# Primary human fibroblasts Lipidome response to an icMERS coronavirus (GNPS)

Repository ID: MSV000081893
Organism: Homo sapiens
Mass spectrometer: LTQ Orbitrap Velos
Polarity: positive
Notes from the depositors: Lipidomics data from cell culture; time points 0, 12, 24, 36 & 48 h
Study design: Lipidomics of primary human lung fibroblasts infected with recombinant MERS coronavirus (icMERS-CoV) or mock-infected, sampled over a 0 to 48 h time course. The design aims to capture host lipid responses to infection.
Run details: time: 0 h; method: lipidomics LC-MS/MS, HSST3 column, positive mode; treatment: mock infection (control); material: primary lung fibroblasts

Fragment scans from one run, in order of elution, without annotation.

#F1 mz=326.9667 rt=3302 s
```text
	133.1231 7
	175.0703 4
	175.8372 5
	235.1966 5
	249.2407 15
	251.0422 100
	252.2133 7
	255.2587 4
	266.2525 4
	267.1718 10
	271.3277 8
	281.1799 5
	283.2144 5
	308.2972 7
	309.1778 34
	310.0740 5
```

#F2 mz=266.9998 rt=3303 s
```text
	93.0796 53
	109.1014 61
	127.9575 51
	137.8634 53
	145.0521 43
	151.0535 51
	160.9820 55
	224.9805 100
	248.9814 56
	265.0117 66
```

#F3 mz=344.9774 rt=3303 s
```text
	93.0061 8
	113.0082 8
	163.1339 6
	184.9983 13
	191.2458 4
	192.1613 7
	193.1038 12
	199.0007 4
	201.2577 5
	214.2062 6
	226.2578 8
	239.0888 5
	247.1745 14
	257.2613 6
	259.1740 9
	267.2748 6
	271.1803 15
	275.3224 10
	283.2643 14
	285.3398 4
	289.1028 6
	299.1010 6
	308.3521 4
	309.3183 8
	310.1269 8
	315.1125 7
	327.0969 100
	328.0991 51
```

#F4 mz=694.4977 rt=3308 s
```text
	146.9820 5
	184.0733 100
	185.0770 23
	186.0776 8
	570.5215 25
	582.3433 4
```

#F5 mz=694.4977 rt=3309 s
```text
	184.0110 63
	185.0181 13
	185.9872 3
	570.6092 100
	607.5304 5
	636.8917 8
	637.6351 8
	638.4701 20
	675.6335 7
	676.6173 19
	677.7128 7
```

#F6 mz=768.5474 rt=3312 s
```text
	184.0125 11
	626.7275 5
	627.6100 100
	628.3396 4
	709.5525 11
```

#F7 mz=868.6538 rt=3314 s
```text
	95.0857 10
	109.1016 4
	121.1023 4
	184.0735 32
	207.9984 5
	246.0898 5
	262.0847 3
	305.2469 6
	305.9814 4
	307.2632 100
	309.2791 14
	627.5376 4
	850.7768 3
```

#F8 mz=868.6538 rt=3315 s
```text
	184.0760 7
	305.2053 10
	307.3034 100
	309.3815 8
	482.4814 7
	603.6656 8
	612.7919 18
	613.7458 28
	627.6747 69
	655.8400 10
	683.7595 54
	727.7698 91
	781.6759 26
	783.5941 10
	792.9707 8
	794.7765 13
	797.7183 7
	808.7911 28
	809.6814 41
	810.7621 33
	822.9397 10
	825.0133 8
	833.8104 8
	836.6637 15
	850.3126 14
	850.9573 70
	851.8649 37
	859.4213 11
```

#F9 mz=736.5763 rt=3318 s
```text
	124.9999 6
	184.0733 100
	185.0769 26
	186.0776 11
```

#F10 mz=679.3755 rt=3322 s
```text
	305.3766 9
	322.0858 22
	323.3802 58
	511.3703 4
	567.4184 23
	623.4805 100
	660.7986 6
	661.7763 21
	662.4707 42
```

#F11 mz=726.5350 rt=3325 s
```text
	361.3113 21
	362.3293 34
	363.3471 16
	364.3279 87
	365.2870 100
	366.2898 40
	608.7787 5
	667.6686 3
	707.6396 19
	708.6334 30
```

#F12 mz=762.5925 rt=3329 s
```text
	184.0116 100
	184.9819 27
	186.0008 7
	719.5092 11
```

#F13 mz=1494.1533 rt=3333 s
```text
	734.7163 100
	735.6886 41
	748.7306 13
	749.7117 6
	760.7171 100
	761.7142 48
	774.7266 16
	775.7277 7
	917.7362 6
	943.7922 6
	1435.3285 4
	1436.2429 6
```

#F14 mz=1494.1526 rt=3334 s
```text
	734.7019 92
	735.6683 4
	748.7682 12
	760.6937 100
	761.7038 5
	774.7463 14
	917.7656 6
	943.7668 6
	1435.2554 6
```

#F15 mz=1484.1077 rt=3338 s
```text
	575.6669 3
	592.8200 3
	718.6609 5
	721.9847 4
	734.7570 19
	736.0061 6
	736.8937 9
	737.9092 4
	748.7294 19
	749.7307 4
	750.8577 9
	751.7603 4
	757.5286 9
	759.7865 4
	760.7770 100
	764.0784 3
	766.8175 3
	768.8112 5
	782.7835 6
	783.7900 6
	807.8184 3
	932.8379 7
	940.9707 4
	966.8352 4
	1119.1270 4
	1180.9379 3
	1361.8480 3
	1425.0935 5
```

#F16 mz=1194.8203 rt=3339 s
```text
	563.2803 22
	619.3488 25
	675.4230 40
	729.2847 72
	731.5337 64
	785.2821 100
	786.1250 4
	787.6025 17
	839.9591 7
	840.8795 26
	841.5277 80
	843.5857 9
	897.3854 55
	899.7852 10
	953.1305 6
	953.7827 10
```

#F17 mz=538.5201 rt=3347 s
```text
	149.0450 82
	150.0436 8
	151.0416 23
	167.0556 29
	184.0711 6
	221.0852 13
	223.0638 11
	225.0584 7
	264.2681 19
	268.3005 8
	281.0513 50
	282.0515 23
	282.2797 14
	283.0484 52
	296.3316 9
	299.0618 85
	300.0623 36
	301.0592 100
	310.3084 7
	343.0188 10
	344.9764 11
	345.9754 7
	346.9746 40
	361.0259 18
	415.0370 8
	416.0381 11
	417.0349 60
	520.5414 8
```

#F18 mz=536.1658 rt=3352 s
```text
	149.0450 54
	167.0555 17
	221.0844 10
	223.0637 9
	225.0432 6
	239.0950 7
	281.0514 56
	299.0620 100
	326.9659 5
	341.0183 7
	344.9765 28
	359.0289 16
	415.0368 30
```

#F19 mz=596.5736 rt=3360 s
```text
	123.1141 8
	254.2820 7
	269.2900 4
	270.2579 5
	272.2558 100
	272.8898 9
	324.3751 94
	329.2446 5
	340.3624 27
	365.2004 9
	466.3455 9
	467.4796 6
	508.6874 5
	520.5547 4
	533.7670 5
	536.6885 7
	538.5901 41
	539.3898 5
	540.5948 7
	541.6073 9
	543.7128 7
	552.7612 4
	560.4407 10
	561.6805 15
	564.6833 7
	578.0360 13
	578.6856 96
	579.6122 82
```

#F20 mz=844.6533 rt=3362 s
```text
	104.1077 5
	105.9999 6
	106.8673 5
	106.9040 7
	146.9819 10
	177.7841 5
	184.0733 100
	201.7740 5
	205.7723 5
	264.2668 7
	269.7702 6
	281.2499 6
	309.2806 13
	339.8776 5
	372.8647 7
	426.3411 7
	448.4780 5
	470.2065 5
	482.9086 6
	484.9518 5
	525.0876 5
	559.8844 6
	661.5204 10
	703.5874 6
```

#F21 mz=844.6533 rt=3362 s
```text
	184.0547 10
	309.2841 4
	478.4990 9
	479.7073 5
	504.5757 5
	560.4746 6
	586.4978 4
	588.1965 4
	591.6388 4
	609.2162 4
	640.7745 7
	658.8061 5
	659.7614 28
	661.6876 15
	703.7128 100
	723.6252 10
	754.8442 4
	774.3529 4
	784.7913 26
	785.6566 59
	786.7263 49
	791.8680 5
	795.2351 6
	798.8712 8
	801.6946 4
	812.6897 9
	826.8837 66
	827.8748 4
```

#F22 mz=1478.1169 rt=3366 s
```text
	717.7987 9
	718.7244 93
	732.7629 10
	734.7773 6
	744.7830 6
	760.6713 100
	761.6689 4
	762.7129 3
	774.8264 14
	943.7220 10
	1187.0122 3
	1419.3831 7
```

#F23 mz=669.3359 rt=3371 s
```text
	277.3124 9
	295.3147 88
	340.0289 27
	650.8654 7
	652.2735 100
```

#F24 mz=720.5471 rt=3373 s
```text
	184.0868 11
	577.6915 10
	578.6724 27
	579.6328 100
```

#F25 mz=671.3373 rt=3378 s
```text
	295.2609 37
	296.2755 15
	297.3170 21
	340.1008 6
	341.0534 6
	342.0773 14
	652.0984 4
	652.9515 6
	654.2953 100
	654.9739 5
```

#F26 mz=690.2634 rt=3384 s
```text
	184.0384 51
	325.2956 10
	326.2906 19
	339.3538 19
	340.3473 31
	341.3128 10
	350.2629 93
	351.2739 100
	352.3365 17
	364.2983 75
	365.3791 69
	366.4163 9
	376.2992 12
	377.3912 10
	378.3548 12
	379.3781 12
	381.4461 11
	390.4367 14
	391.4420 15
	433.3068 13
	549.6786 86
	629.7665 15
	631.6789 11
	633.5215 38
	634.4849 15
	671.6992 94
	672.6772 89
	673.6304 28
```

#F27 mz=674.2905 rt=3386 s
```text
	278.3008 5
	311.2477 13
	336.2662 7
	343.0355 6
	364.3787 55
	392.4002 12
	459.3973 6
	534.6474 6
	556.6443 14
	585.9890 5
	599.6759 5
	613.8396 6
	614.8757 9
	615.6440 12
	616.8934 10
	618.6276 5
	627.8134 5
	628.7794 8
	637.7485 11
	638.8998 6
	641.0657 5
	642.0795 5
	642.7148 5
	645.7191 6
	655.6868 82
	656.6470 100
	657.2878 36
	657.9979 13
```

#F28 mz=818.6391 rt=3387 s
```text
	184.0330 33
	563.6888 3
	633.6804 5
	677.6376 100
	678.5750 4
	759.7834 10
	760.7885 19
	800.7534 7
```

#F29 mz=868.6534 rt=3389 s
```text
	246.1493 18
	309.3519 16
	478.4891 6
	482.3987 26
	504.5559 29
	586.6063 16
	612.8093 6
	613.6970 53
	615.7895 6
	627.6969 10
	681.7974 5
	683.6946 100
	685.6069 15
	704.4185 5
	727.7681 20
	737.8367 14
	770.8245 5
	778.8960 6
	781.6084 6
	783.7216 37
	808.7916 38
	809.6062 28
	810.6488 75
	836.7395 6
	850.8033 56
	851.8778 35
	852.8408 6
	866.9799 5
```

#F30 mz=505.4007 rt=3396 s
```text
	123.0985 4
	151.1419 5
	193.1556 6
	195.1817 5
	281.1263 10
	282.1185 7
	283.1227 15
	309.3159 7
	323.3539 4
	333.3979 4
	337.3591 8
	351.3910 9
	365.4108 5
	375.4169 5
	379.4280 11
	393.4742 9
	417.1735 10
	445.4758 8
	446.4550 10
	447.4939 12
	449.7021 6
	459.5202 4
	469.4785 8
	473.5757 5
	475.6632 5
	477.5078 6
	487.5424 100
	497.2293 4
```

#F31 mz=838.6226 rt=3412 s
```text
	184.0105 100
	185.0067 24
	186.0161 8
	262.0395 6
	653.6696 31
	791.7426 3
	820.7894 3
```

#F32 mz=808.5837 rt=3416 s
```text
	146.9819 35
	184.0735 100
	603.5356 17
	625.5176 46
	749.5094 25
	808.5853 15
```

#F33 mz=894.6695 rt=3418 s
```text
	94.9964 5
	106.9009 7
	114.8697 5
	115.8420 5
	146.9820 9
	158.1169 7
	178.8933 5
	184.0733 100
	228.2039 5
	260.7541 5
	300.0279 5
	329.6869 5
	331.6779 5
	446.8439 5
	507.3733 6
	591.5294 25
	622.8708 5
	631.4062 5
	649.5119 7
	703.5688 5
	711.4291 26
	753.1189 6
	854.8929 5
	894.6671 6
```

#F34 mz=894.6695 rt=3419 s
```text
	507.5630 21
	508.6524 13
	591.5859 17
	605.7462 13
	625.8080 6
	637.6804 6
	638.7430 26
	639.6744 72
	640.6303 7
	709.8231 19
	711.6732 10
	761.7329 6
	762.7578 22
	763.7401 45
	773.8539 6
	777.8956 9
	781.8427 7
	809.8340 24
	810.8323 6
	834.8931 14
	835.7628 25
	836.7638 34
	848.4623 6
	858.7897 19
	862.8329 5
	876.7719 100
	877.8500 16
	878.7323 7
```

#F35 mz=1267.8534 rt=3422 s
```text
	365.1938 25
	534.3229 12
	548.8634 33
	570.6068 14
	574.2029 21
	582.5328 18
	676.7168 34
	787.6832 16
	808.8217 12
	854.3464 54
	865.7133 31
	908.6805 23
	932.1635 58
	940.2296 24
	985.4988 41
	992.8745 21
	1037.6654 14
	1054.9905 20
	1079.0295 36
	1101.8970 35
	1150.1511 13
	1166.9241 12
	1211.7634 23
	1222.4010 25
	1229.4070 100
	1232.2058 19
	1238.0553 21
	1250.0460 80
```

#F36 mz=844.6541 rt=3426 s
```text
	184.1453 17
	246.2089 8
	281.3129 7
	367.3231 6
	480.2671 5
	497.3461 6
	557.5090 6
	585.5987 7
	588.5612 17
	589.8347 35
	599.6407 14
	659.7736 77
	661.8776 8
	672.0312 6
	703.7701 100
	714.7678 6
	744.1149 6
	782.9570 7
	785.0691 5
	785.7480 26
	786.8494 97
	799.0159 11
	801.5703 8
	809.8801 7
	812.7562 15
	823.5880 6
	826.7673 50
	827.7711 25
```

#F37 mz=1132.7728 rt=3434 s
```text
	309.2444 69
	497.2172 30
	520.6639 26
	576.4052 28
	612.5160 54
	646.9497 28
	680.1555 25
	694.6368 39
	752.1235 40
	772.5685 37
	782.5013 27
	791.7788 30
	841.9928 31
	877.3007 25
	889.2078 25
	921.0005 29
	952.3322 49
	976.0332 44
	991.0367 53
	1001.8788 42
	1016.0959 28
	1039.9772 28
	1073.0016 85
	1087.2815 40
	1097.1613 31
	1105.1006 24
	1115.1230 100
	1115.9996 64
```

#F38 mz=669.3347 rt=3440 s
```text
	277.2708 10
	283.3353 3
	295.3043 68
	311.3554 3
	340.0427 25
	613.6155 6
	650.6438 15
	652.1698 100
```

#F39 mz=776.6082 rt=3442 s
```text
	184.0149 100
	184.9900 25
	186.0124 7
	385.2935 3
	387.3208 3
	390.3390 9
	392.3055 10
	733.6001 4
	758.7174 6
```

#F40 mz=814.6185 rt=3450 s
```text
	184.0290 69
	185.1012 16
	186.0815 8
	629.6674 100
	673.6989 7
	716.7620 4
	755.6411 21
	771.6259 11
	796.7135 7
```

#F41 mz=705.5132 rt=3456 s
```text
	184.0552 100
	185.0880 12
	339.2951 10
	340.3977 19
	341.4062 14
	364.3218 43
	365.3154 48
	366.3797 36
	367.3344 10
	390.4192 13
	391.3981 17
	392.3353 17
	393.3056 5
	563.6630 10
	564.6115 15
	629.6878 6
	644.5089 6
	645.6078 12
	646.8297 7
	647.5905 31
	648.4421 7
	649.5225 15
	669.8173 8
	670.8438 4
	673.5486 5
	686.7034 44
	687.7178 70
	688.7769 10
```

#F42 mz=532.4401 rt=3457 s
```text
	332.3151 4
	346.3283 5
	406.3928 4
	472.4792 4
	474.5437 9
	490.5083 3
	497.3905 4
	513.5005 3
	514.5449 35
	515.4504 100
	516.3569 3
```

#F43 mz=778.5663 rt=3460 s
```text
	184.0856 7
	385.3580 19
	386.3658 35
	387.3661 22
	389.4013 22
	390.3644 62
	392.3680 71
	393.3539 100
	394.3548 49
	637.6628 5
	759.6860 11
	760.6998 48
```

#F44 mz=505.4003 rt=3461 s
```text
	122.9993 4
	137.1178 4
	169.1961 4
	179.1726 4
	197.1677 3
	235.2214 5
	249.2791 3
	267.2599 7
	281.2271 7
	283.1436 7
	295.2637 4
	305.3677 4
	365.4076 4
	375.4324 5
	393.3987 6
	417.1328 6
	421.4683 5
	431.4464 3
	435.5079 3
	446.3742 6
	447.4606 7
	449.5321 9
	469.5422 7
	473.5345 5
	475.5255 5
	487.5539 100
	488.4066 8
	497.0453 4
```

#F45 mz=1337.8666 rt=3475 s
```text
	310.7182 26
	336.1398 16
	458.4594 17
	582.4031 22
	661.5206 22
	666.8678 14
	712.0297 26
	730.8024 35
	737.7128 15
	755.6978 21
	757.5000 22
	784.9285 18
	786.8698 27
	970.8236 21
	1025.1311 21
	1055.9413 16
	1064.3475 35
	1097.2947 24
	1132.9310 24
	1223.2190 23
	1234.8440 15
	1250.2769 32
	1262.1781 27
	1272.1660 27
	1278.1156 36
	1279.0906 24
	1304.2819 16
	1320.1841 100
```

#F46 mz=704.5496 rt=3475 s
```text
	184.0733 93
	185.0771 7
	267.2878 5
	313.2741 5
	314.2776 7
	315.2789 5
	339.2896 61
	340.2931 100
	341.2956 68
	364.2614 11
	365.2641 14
	366.2674 8
	563.5412 9
	686.5355 3
```

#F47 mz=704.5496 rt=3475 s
```text
	184.0253 5
	339.3293 17
	340.3151 27
	341.3036 15
	364.3084 75
	365.2975 100
	366.2820 53
	390.3305 8
	391.3023 11
	392.3265 9
	563.6029 32
	685.6855 13
	686.6439 37
```

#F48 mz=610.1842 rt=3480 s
```text
	149.0450 17
	167.0556 5
	221.0844 26
	239.0949 16
	281.0514 12
	285.0099 28
	299.0620 21
	344.9768 5
	355.0701 100
	400.9851 10
	415.0369 10
	418.9958 8
```

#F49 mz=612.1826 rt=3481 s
```text
	149.0450 25
	151.0417 5
	167.0554 8
	221.0843 28
	222.0850 7
	223.0808 11
	239.0949 20
	240.0957 6
	241.0918 8
	281.0514 11
	282.0517 4
	283.0483 9
	285.0098 26
	286.0100 12
	287.0069 20
	299.0619 18
	300.0626 9
	301.0590 15
	346.9749 4
	355.0702 65
	356.0707 43
	357.0677 100
	400.9843 4
	401.9843 5
	402.9827 12
	417.0349 14
	420.9936 9
	491.0531 4
```

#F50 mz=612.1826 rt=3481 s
```text
	221.0619 4
	281.0428 5
	283.0752 5
	355.1041 60
	356.1054 45
	357.1009 100
	371.0899 3
	373.1883 6
	579.1920 9
	595.2646 4
```

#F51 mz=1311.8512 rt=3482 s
```text
	408.4543 17
	419.4810 16
	606.6230 13
	634.0060 13
	691.4069 14
	705.4570 19
	744.7228 44
	768.5580 13
	835.3876 28
	864.0615 13
	902.3798 15
	966.3644 25
	989.1366 22
	1001.0458 18
	1020.8722 28
	1066.7090 13
	1104.8073 15
	1108.9050 27
	1120.4531 14
	1129.8719 18
	1154.0461 15
	1238.0167 14
	1242.9288 19
	1249.3087 27
	1252.2954 37
	1268.3590 27
	1294.1006 100
	1294.7570 31
```
